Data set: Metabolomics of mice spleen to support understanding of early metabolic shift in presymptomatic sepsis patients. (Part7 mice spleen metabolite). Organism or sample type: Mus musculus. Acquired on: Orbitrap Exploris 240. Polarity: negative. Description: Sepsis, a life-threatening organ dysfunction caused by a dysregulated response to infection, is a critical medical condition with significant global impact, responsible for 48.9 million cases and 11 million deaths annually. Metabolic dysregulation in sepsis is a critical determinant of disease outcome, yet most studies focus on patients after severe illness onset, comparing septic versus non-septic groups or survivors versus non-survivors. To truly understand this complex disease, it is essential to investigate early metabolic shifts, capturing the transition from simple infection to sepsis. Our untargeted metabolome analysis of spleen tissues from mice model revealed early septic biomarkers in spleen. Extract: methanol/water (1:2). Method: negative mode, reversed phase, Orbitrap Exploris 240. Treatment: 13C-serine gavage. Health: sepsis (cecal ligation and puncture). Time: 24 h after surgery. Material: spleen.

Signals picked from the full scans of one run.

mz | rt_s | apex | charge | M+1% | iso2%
185.845 | 325 | 8.6e4 | - | - | -
205.840 | 325 | 8.0e4 | - | - | -
231.871 | 325 | 7.9e4 | - | - | -
207.837 | 325 | 7.8e4 | - | - | -
182.897 | 325 | 7.8e4 | - | - | -
238.858 | 325 | 7.7e4 | - | - | -
258.916 | 325 | 6.9e4 | - | - | -
134.988 | 325 | 6.7e4 | - | - | -
170.833 | 325 | 6.6e4 | - | - | -
193.877 | 325 | 6.6e4 | - | - | -
197.890 | 325 | 6.1e4 | - | - | -
153.900 | 325 | 6.1e4 | - | - | -
389.984 | 325 | 4.1e5 | 1 | 19 | 67
400.013 | 325 | 3.4e5 | - | - | -
410.042 | 325 | 2.9e5 | - | - | -
402.010 | 325 | 1.1e5 | - | - | -
470.237 | 325 | 1.1e5 | - | - | -
123.902 | 325 | 7.4e4 | - | - | -
167.928 | 325 | 7.3e4 | - | - | -
581.270 | 326 | 2.2e5 | - | - | -
226.120 | 326 | 2.0e5 | - | - | -
459.930 | 326 | 1.7e5 | - | - | -
469.959 | 326 | 1.5e5 | - | - | -
343.235 | 326 | 1.4e5 | - | - | -
357.961 | 326 | 1.4e5 | - | - | -
479.988 | 326 | 1.4e5 | - | - | -
461.927 | 326 | 1.0e5 | - | - | -
221.093 | 326 | 1.0e5 | - | - | -
294.123 | 326 | 9.2e4 | - | - | -
365.044 | 326 | 9.1e4 | - | - | -
359.958 | 326 | 9.0e4 | - | - | -
379.112 | 326 | 9.0e4 | - | - | -
434.990 | 326 | 7.9e4 | - | - | -
321.985 | 326 | 7.8e4 | - | - | -
391.235 | 326 | 7.5e4 | - | - | -
384.988 | 327 | 5.1e5 | 1 | 12 | 30
233.097 | 327 | 2.6e5 | - | - | -
374.959 | 327 | 2.6e5 | 1 | 19 | 59
341.084 | 327 | 2.6e5 | - | - | -
364.088 | 327 | 2.1e5 | - | - | -
381.155 | 327 | 1.7e5 | - | - | -
696.296 | 327 | 1.6e5 | 1 | 42 | -
745.374 | 327 | 1.1e5 | - | - | -
459.171 | 327 | 7.8e4 | - | - | -
388.173 | 327 | 6.4e4 | - | - | -
299.919 | 327 | 6.4e4 | - | - | -
408.174 | 327 | 6.4e4 | - | - | -
443.263 | 327 | 4.9e5 | 1 | 21 | -
316.188 | 327 | 4.4e5 | 1 | 16 | -
489.268 | 327 | 3.9e5 | 1 | 21 | -
479.239 | 327 | 3.7e5 | 1 | 24 | 39
286.071 | 327 | 3.4e5 | - | - | -
450.149 | 327 | 2.4e5 | - | - | -
673.353 | 327 | 2.1e5 | - | - | -
506.258 | 327 | 2.0e5 | - | - | -
274.141 | 327 | 1.2e5 | - | - | -
288.068 | 327 | 1.1e5 | - | - | -
718.380 | 327 | 1.1e5 | - | - | -
357.214 | 327 | 9.3e4 | - | - | -
557.256 | 327 | 7.6e4 | - | - | -
481.079 | 327 | 7.5e4 | - | - | -
471.051 | 327 | 6.6e4 | - | - | -
408.094 | 327 | 6.2e4 | - | - | -
213.088 | 328 | 3.4e5 | - | - | -
379.024 | 328 | 2.9e5 | 1 | 18 | 24
245.114 | 328 | 2.6e5 | - | - | -
378.016 | 328 | 2.5e5 | - | - | -
403.963 | 328 | 1.6e5 | - | - | -
367.987 | 328 | 1.5e5 | - | - | -
258.146 | 328 | 1.5e5 | - | - | -
347.086 | 328 | 1.0e5 | - | - | -
430.181 | 328 | 8.6e4 | - | - | -
478.949 | 328 | 6.9e4 | - | - | -
368.995 | 328 | 6.9e4 | - | - | -
235.109 | 328 | 6.1e4 | - | - | -
359.183 | 329 | 1.8e5 | - | - | -
189.858 | 329 | 8.0e4 | - | - | -
533.258 | 329 | 6.1e4 | - | - | -
340.128 | 329 | 1.9e5 | - | - | -
681.297 | 329 | 1.7e5 | - | - | -
112.040 | 329 | 9.0e4 | - | - | -
317.091 | 329 | 8.3e4 | - | - | -
304.152 | 329 | 6.8e4 | - | - | -
317.045 | 330 | 5.1e5 | - | - | -
744.390 | 330 | 2.4e5 | - | - | -
272.125 | 330 | 2.2e5 | - | - | -
475.984 | 330 | 1.2e5 | - | - | -
310.020 | 330 | 9.0e4 | - | - | -
776.359 | 330 | 8.2e4 | - | - | -
273.055 | 330 | 7.6e4 | - | - | -
89.024 | 331 | 3.9e5 | - | - | -
490.174 | 331 | 3.4e5 | - | - | -
352.101 | 331 | 3.0e5 | - | - | -
308.024 | 331 | 2.7e5 | - | - | -
640.253 | 331 | 2.7e5 | - | - | -
528.268 | 331 | 2.5e5 | - | - | -
459.210 | 331 | 1.7e5 | - | - | -
297.995 | 331 | 1.4e5 | - | - | -
299.992 | 331 | 1.0e5 | - | - | -
638.364 | 331 | 9.9e4 | - | - | -
180.034 | 331 | 8.8e4 | - | - | -
130.944 | 331 | 8.8e4 | - | - | -
360.177 | 331 | 7.4e4 | - | - | -
414.212 | 331 | 5.0e5 | - | - | -
445.175 | 331 | 4.5e5 | - | - | -
357.052 | 331 | 3.9e5 | 1 | 12 | 17
371.110 | 331 | 3.4e5 | - | - | -
125.036 | 331 | 2.3e5 | - | - | -
162.982 | 331 | 1.8e5 | - | - | -
329.057 | 331 | 1.8e5 | - | - | -
242.080 | 331 | 1.7e5 | - | - | -
203.082 | 331 | 1.3e5 | - | - | -
341.008 | 331 | 1.1e5 | - | - | -
157.872 | 331 | 1.1e5 | - | - | -
331.115 | 331 | 1.0e5 | - | - | -
300.066 | 331 | 9.9e4 | - | - | -
154.089 | 331 | 9.6e4 | - | - | -
171.116 | 331 | 9.5e4 | - | - | -
151.051 | 331 | 8.2e4 | - | - | -
199.007 | 331 | 8.1e4 | - | - | -
110.976 | 331 | 6.6e4 | - | - | -
365.948 | 332 | 4.6e5 | 1 | 13 | 67
536.085 | 332 | 3.5e5 | 1 | 32 | -
572.062 | 332 | 2.3e5 | 1 | 18 | 29
399.083 | 332 | 2.0e5 | - | - | -
267.080 | 332 | 2.0e5 | - | - | -
155.874 | 332 | 1.6e5 | - | - | -
486.939 | 332 | 1.4e5 | - | - | -
405.073 | 332 | 1.3e5 | - | - | -
553.138 | 332 | 1.1e5 | - | - | -
321.067 | 332 | 8.4e4 | - | - | -
403.922 | 332 | 8.1e4 | - | - | -
373.981 | 332 | 7.8e4 | - | - | -
332.183 | 332 | 7.8e4 | - | - | -
401.924 | 332 | 7.8e4 | - | - | -
288.157 | 332 | 6.4e4 | - | - | -
331.053 | 332 | 6.4e4 | - | - | -
320.173 | 333 | 5.3e5 | - | - | -
455.215 | 333 | 6.7e4 | - | - | -
624.153 | 333 | 4.9e5 | 1 | 35 | -
436.118 | 333 | 4.1e5 | 1 | 45 | -
371.266 | 333 | 3.3e5 | - | - | -
482.123 | 333 | 2.1e5 | - | - | -
601.197 | 333 | 2.1e5 | - | - | -
274.141 | 333 | 2.0e5 | - | - | -
723.309 | 333 | 8.9e4 | - | - | -
472.290 | 333 | 8.9e4 | - | - | -
301.152 | 333 | 6.8e4 | - | - | -
419.047 | 334 | 5.3e5 | - | - | -
351.005 | 334 | 4.2e5 | - | - | -
289.944 | 334 | 3.8e5 | - | - | -
147.045 | 334 | 3.8e5 | - | - | -
452.228 | 334 | 3.0e5 | - | - | -
467.933 | 334 | 2.8e5 | 1 | 24 | -
291.942 | 334 | 2.7e5 | - | - | -
418.039 | 334 | 2.5e5 | - | - | -
426.072 | 334 | 2.4e5 | - | - | -
431.076 | 334 | 2.1e5 | - | - | -
497.064 | 334 | 2.0e5 | - | - | -
375.225 | 334 | 2.0e5 | - | - | -
318.167 | 334 | 2.0e5 | - | - | -
318.010 | 334 | 1.7e5 | - | - | -
329.220 | 334 | 1.5e5 | - | - | -
421.044 | 334 | 1.5e5 | - | - | -
213.124 | 334 | 1.4e5 | - | - | -
661.135 | 334 | 1.4e5 | - | - | -
188.942 | 334 | 1.4e5 | - | - | -
416.252 | 334 | 1.2e5 | - | - | -
427.078 | 334 | 1.2e5 | - | - | -
157.931 | 334 | 1.2e5 | - | - | -
294.030 | 334 | 1.1e5 | - | - | -
377.989 | 334 | 9.8e4 | - | - | -
232.059 | 334 | 9.7e4 | - | - | -
351.144 | 334 | 9.5e4 | - | - | -
229.937 | 334 | 9.5e4 | - | - | -
404.666 | 334 | 8.5e4 | - | - | -
315.168 | 334 | 8.1e4 | - | - | -
575.006 | 334 | 7.8e4 | - | - | -
549.149 | 334 | 6.5e4 | - | - | -
253.968 | 334 | 6.4e4 | - | - | -
371.193 | 334 | 6.2e4 | - | - | -
697.347 | 335 | 5.4e5 | 1 | 41 | -
713.223 | 335 | 4.2e5 | 1 | 38 | -
384.078 | 335 | 4.0e5 | 1 | 22 | -
265.004 | 335 | 3.4e5 | - | - | -
810.339 | 335 | 3.2e5 | 1 | 48 | -
302.172 | 335 | 2.4e5 | - | - | -
244.130 | 335 | 2.3e5 | - | - | -
388.199 | 335 | 1.8e5 | - | - | -
332.147 | 335 | 1.4e5 | - | - | -
472.077 | 335 | 9.7e4 | - | - | -
371.241 | 335 | 9.2e4 | - | - | -
312.951 | 335 | 8.9e4 | - | - | -
388.040 | 335 | 8.8e4 | - | - | -
254.976 | 335 | 8.6e4 | - | - | -
322.980 | 335 | 7.3e4 | - | - | -
374.049 | 335 | 6.5e4 | - | - | -
308.007 | 335 | 6.3e4 | - | - | -
421.927 | 335 | 6.0e4 | - | - | -
676.188 | 335 | 4.2e5 | - | - | -
